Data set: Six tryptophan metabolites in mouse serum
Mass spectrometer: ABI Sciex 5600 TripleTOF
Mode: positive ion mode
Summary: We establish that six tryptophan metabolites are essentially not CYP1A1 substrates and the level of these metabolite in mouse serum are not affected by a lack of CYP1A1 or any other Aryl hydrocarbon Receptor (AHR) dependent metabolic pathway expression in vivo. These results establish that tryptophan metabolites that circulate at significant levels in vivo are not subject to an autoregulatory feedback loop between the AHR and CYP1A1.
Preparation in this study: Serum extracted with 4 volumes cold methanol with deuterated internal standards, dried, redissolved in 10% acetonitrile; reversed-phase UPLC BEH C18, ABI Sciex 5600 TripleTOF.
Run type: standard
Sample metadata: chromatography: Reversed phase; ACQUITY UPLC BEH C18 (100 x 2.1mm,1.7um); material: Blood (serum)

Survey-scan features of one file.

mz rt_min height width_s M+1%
79.020 1.47 5.0e4 10 -
63.997 1.47 9.3e3 10 -
178.945 1.47 1.7e3 10 -
101.002 1.47 1.7e3 10 -
141.958 1.60 1.9e3 109 -
127.073 2.81 1.7e3 13 -
305.157 4.53 1.2e3 8 19
169.119 5.83 1.2e4 16 -
149.045 7.25 1.0e4 8 -
321.131 7.30 2.4e3 10 16
185.115 7.51 4.2e3 10 10
130.966 9.15 1.2e3 637 -
213.110 9.93 1.5e4 10 9
211.133 10.06 3.5e3 10 13
233.115 10.06 3.3e3 13 -
246.242 10.10 3.7e3 8 -
226.181 10.23 1.9e3 10 14
277.041 10.36 2.2e4 8 14
299.023 10.36 7.5e3 8 -
319.161 10.45 4.6e3 13 24
158.961 11.44 1.8e3 647 -
54.008 11.57 7.5e3 691 3
250.178 11.66 4.9e3 13 14
228.196 11.66 2.7e3 13 15
281.051 11.74 1.4e3 10 -
223.064 11.96 8.7e3 8 -
309.131 12.22 9.6e3 10 17
353.158 12.26 4.8e3 10 -
245.078 12.26 1.4e3 8 -
397.184 12.30 6.2e3 10 21
441.210 12.35 4.0e3 10 23
485.236 12.39 1.4e3 10 46
409.163 12.48 6.3e3 10 22
432.239 12.48 3.3e3 10 25
387.179 12.48 2.0e3 13 25
437.193 12.78 5.0e3 18 -
241.141 12.82 1.6e3 10 -
520.340 13.04 5.3e3 16 35
544.340 13.04 2.5e3 44 -
526.292 13.08 7.3e3 16 39
437.193 13.08 5.7e3 16 -
416.215 13.08 2.1e3 8 -
568.341 13.08 1.8e3 57 43
195.101 13.12 3.7e3 21 -
167.069 13.12 2.4e3 8 -
792.702 13.12 1.6e3 10 -
840.580 13.12 1.3e3 26 -
496.340 13.17 1.9e3 36 -
888.518 13.17 1.6e3 13 64
745.548 13.17 1.4e3 28 -
502.293 13.21 4.6e3 28 44
522.353 13.21 2.4e3 47 -
810.679 13.21 2.1e3 8 -
528.306 13.21 1.7e3 28 -
546.354 13.21 1.6e3 26 -
524.277 13.21 1.4e3 18 -
478.292 13.25 2.9e3 13 -
839.574 13.25 1.8e3 28 -
413.279 13.25 1.7e3 83 -
776.554 13.25 1.4e3 36 38
798.092 13.25 1.3e3 21 -
767.543 13.30 2.2e3 28 -
423.260 13.30 1.7e3 26 -
796.583 13.30 1.3e3 26 69
319.161 13.34 2.0e3 18 -
808.072 13.34 1.8e3 18 -
822.085 13.34 1.7e3 16 76
811.093 13.34 1.6e3 23 -
802.067 13.34 1.3e3 26 -
833.090 13.34 1.3e3 49 -
820.585 13.38 5.1e3 39 -
838.611 13.38 2.2e3 18 -
736.576 13.38 1.8e3 73 -
830.577 13.38 1.5e3 28 -
851.559 13.38 1.4e3 26 -
834.685 13.38 1.4e3 21 -
436.775 13.38 1.3e3 21 -
772.584 13.43 1.2e4 158 -
524.371 13.43 4.6e3 41 -
824.554 13.43 1.4e3 31 -
796.748 13.43 1.4e3 23 -
832.582 13.47 2.5e4 148 -
784.100 13.47 3.2e3 31 -
912.525 13.47 2.6e3 16 -
849.561 13.47 1.6e3 13 -
744.585 13.47 1.5e3 10 -
814.614 13.51 6.1e3 10 -
434.763 13.51 2.4e3 85 80
760.642 13.51 2.1e3 21 -
750.540 13.51 2.0e3 34 -
850.561 13.51 2.0e3 31 -
920.213 13.51 2.0e3 39 -
874.565 13.51 1.9e3 26 -
780.550 13.51 1.6e3 16 -
432.766 13.51 1.4e3 21 -
828.550 13.51 1.3e3 31 -
811.604 13.56 6.2e5 23 -
773.587 13.56 6.8e3 70 -
785.651 13.56 6.1e3 21 -
792.585 13.56 4.3e3 36 64
